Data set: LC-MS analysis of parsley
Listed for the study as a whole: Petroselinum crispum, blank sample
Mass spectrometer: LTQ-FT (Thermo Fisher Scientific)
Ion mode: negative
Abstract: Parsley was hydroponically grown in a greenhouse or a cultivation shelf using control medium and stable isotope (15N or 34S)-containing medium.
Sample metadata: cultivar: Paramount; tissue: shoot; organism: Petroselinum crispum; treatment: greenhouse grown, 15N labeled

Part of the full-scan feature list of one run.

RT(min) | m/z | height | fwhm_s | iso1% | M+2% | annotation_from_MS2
50.61 | 1035.2012 | 7.1e6 | 17 | 52 | 16 |
50.61 | 473.1089 | 1.2e6 | 21 | 18 | 1 |
50.61 | 1253.2491 | 2.6e5 | 21 | 67 | 23 |
50.61 | 1294.2601 | 1.6e5 | 12 | 138 | - |
50.66 | 1283.2594 | 1.0e5 | 16 | 60 | 24 |
50.70 | 765.1516 | 3.4e5 | 27 | 33 | 8 |
50.77 | 575.1412 | 1.1e5 | 20 | 29 | - |
50.80 | 965.3300 | 2.1e5 | 15 | 48 | 12 |
50.80 | 501.1617 | 1.7e5 | 19 | 21 | - |
50.87 | 493.2291 | 4.4e5 | 14 | 18 | 2 |
50.87 | 447.2238 | 2.6e5 | 14 | 17 | - |
50.87 | 553.2144 | 1.5e5 | 16 | 23 | 6 |
50.91 | 709.1769 | 1.7e5 | 12 | 32 | 6 |
51.11 | 735.1767 | 4.5e5 | 17 | 28 | 5 |
51.11 | 691.1876 | 1.3e5 | 19 | 32 | 7 |
51.15 | 1065.2153 | 6.3e5 | 17 | 46 | 14 |
51.15 | 1198.2615 | 9.9e4 | 36 | - | - |
51.19 | 1095.2228 | 1.2e6 | 15 | 52 | 17 |
51.19 | 299.0563 | 6.5e5 | 20 | 13 | 1 |
51.22 | 635.2556 | 4.2e5 | 15 | 23 | 4 |
51.22 | 677.1720 | 3.1e5 | 20 | 27 | 6 |
51.29 | 679.2548 | 3.1e5 | 13 | 33 | 5 |
51.33 | 1197.2578 | 2.0e5 | 36 | - | - |
51.48 | 547.1089 | 9.9e5 | 19 | 22 | 3 |
51.52 | 503.1192 | 8.5e5 | 19 | 20 | 2 |
51.61 | 777.1876 | 1.0e5 | 17 | 35 | 10 |
51.65 | 591.1929 | 3.9e5 | 15 | 22 | - |
51.65 | 547.2034 | 2.3e5 | 15 | 22 | 3 |
51.69 | 473.1091 | 1.8e5 | 17 | - | - |
51.80 | 855.1991 | 1.1e5 | 16 | 41 | 11 |
51.84 | 599.1981 | 1.6e5 | 20 | 24 | 5 |
52.21 | 605.1506 | 1.2e6 | 18 | 27 | 4 |
52.21 | 493.2288 | 9.8e5 | 24 | 19 | 1 |
52.21 | 447.2234 | 8.4e5 | 24 | 18 | 1 |
52.21 | 651.1566 | 2.6e5 | 13 | 30 | 6 |
52.21 | 1197.4251 | 1.6e5 | 13 | 59 | 24 |
52.25 | 749.1911 | 1.5e6 | 18 | 30 | 5 |
52.25 | 705.2028 | 4.5e5 | 18 | 31 | 5 |
52.25 | 691.1510 | 3.6e5 | 18 | 28 | 4 |
52.25 | 647.1618 | 2.6e5 | 18 | 25 | - |
52.35 | 423.2237 | 4.4e5 | 13 | 16 | 1 |
52.35 | 469.2293 | 2.7e5 | 13 | 17 | 2 |
52.49 | 719.2176 | 9.2e5 | 13 | 33 | 7 |
52.56 | 693.1655 | 8.7e5 | 15 | 29 | 6 |
52.56 | 649.1771 | 4.1e5 | 15 | 29 | 5 |
52.72 | 883.2290 | 2.4e5 | 24 | 41 | 11 |
52.85 | 825.1877 | 1.8e5 | 15 | 34 | 10 |
52.93 | 649.1400 | 1.5e6 | 10 | 27 | 4 |
52.93 | 605.1508 | 8.4e5 | 10 | 27 | 3 |
53.05 | 533.1750 | 1.4e5 | 14 | 23 | 3 |
53.09 | 795.1755 | 5.6e5 | 14 | 35 | 7 |
53.09 | 751.1874 | 1.5e5 | 17 | 36 | 9 |
53.21 | 847.2296 | 1.1e5 | 19 | 35 | 7 |
53.41 | 447.2235 | 2.4e5 | 14 | 18 | 1 |
53.41 | 493.2290 | 1.8e5 | 14 | 21 | - |
53.62 | 649.1399 | 1.5e6 | 15 | 28 | 4 |
53.62 | 605.1505 | 9.2e5 | 15 | 26 | 3 |
53.62 | 1299.2898 | 1.8e5 | 10 | 75 | 24 |
53.78 | 633.1449 | 8.8e5 | 14 | 26 | 4 |
53.78 | 589.1558 | 5.1e5 | 14 | 26 | 4 |
53.86 | 969.2302 | 9.9e4 | 27 | 52 | 15 |
53.89 | 423.2237 | 2.1e5 | 14 | 18 | 1 |
53.89 | 469.2293 | 1.2e5 | 14 | 19 | 2 |
54.06 | 623.1980 | 1.0e5 | 19 | 28 | 5 |
54.22 | 650.1441 | 1.5e5 | 16 | - | - |
54.26 | 653.1498 | 7.9e5 | 16 | 31 | 5 |
54.34 | 649.1400 | 6.0e5 | 16 | - | - |
54.34 | 605.1511 | 4.0e5 | 16 | 27 | 3 |
54.41 | 805.2175 | 1.6e6 | 16 | 39 | 9 |
54.41 | 761.2288 | 3.6e5 | 16 | 36 | 7 |
54.48 | 579.2298 | 1.1e5 | 14 | 23 | 5 |
54.73 | 649.1398 | 5.7e5 | 9 | 27 | 5 |
54.73 | 605.1508 | 3.7e5 | 9 | 24 | 4 |
54.77 | 577.2869 | 1.3e5 | 14 | 27 | 4 |
54.84 | 507.1874 | 1.6e5 | 18 | 26 | 2 |
54.92 | 623.1395 | 2.2e6 | 16 | 30 | 5 |
54.92 | 1247.2887 | 1.0e5 | 12 | 65 | 25 |
55.04 | 649.1403 | 3.6e5 | 9 | 25 | 5 |
55.04 | 605.1514 | 2.2e5 | 9 | 26 | - | C28H29O15-
55.07 | 471.1293 | 7.7e5 | 22 | 24 | 2 |
55.11 | 1081.4122 | 1.5e5 | 32 | 55 | 17 |
55.50 | 721.1769 | 1.0e5 | 24 | 36 | 8 |
55.61 | 653.1508 | 1.9e5 | 13 | 29 | 5 |
55.61 | 949.3344 | 1.4e5 | 16 | 42 | 15 |
55.68 | 577.2873 | 1.2e5 | 16 | 26 | 4 |
55.68 | 745.2350 | 1.1e5 | 16 | 38 | 10 |
55.72 | 615.1713 | 4.1e6 | 20 | 29 | 4 |
55.80 | 1173.3075 | 9.1e5 | 16 | 59 | 19 |
55.80 | 469.1511 | 1.1e5 | 25 | 25 | - |
55.87 | 1115.2658 | 1.8e6 | 20 | 59 | 21 |
55.87 | 513.1401 | 1.5e6 | 25 | 25 | - |
55.91 | 557.1294 | 8.6e6 | 25 | 28 | 5 |
56.06 | 1029.2678 | 3.3e5 | 16 | 53 | 15 |
56.14 | 471.1296 | 7.1e5 | 26 | 23 | - |
56.26 | 1167.4139 | 1.2e5 | 14 | 57 | 19 |
56.57 | 1234.3579 | 5.9e5 | 18 | - | - |
56.57 | 615.1571 | 1.6e5 | 25 | - | - |
56.57 | 1231.2905 | 1.1e5 | 25 | 94 | 41 |
56.57 | 679.2826 | 1.1e5 | 14 | 40 | - |
56.61 | 615.1709 | 2.7e7 | 23 | 30 | 5 |
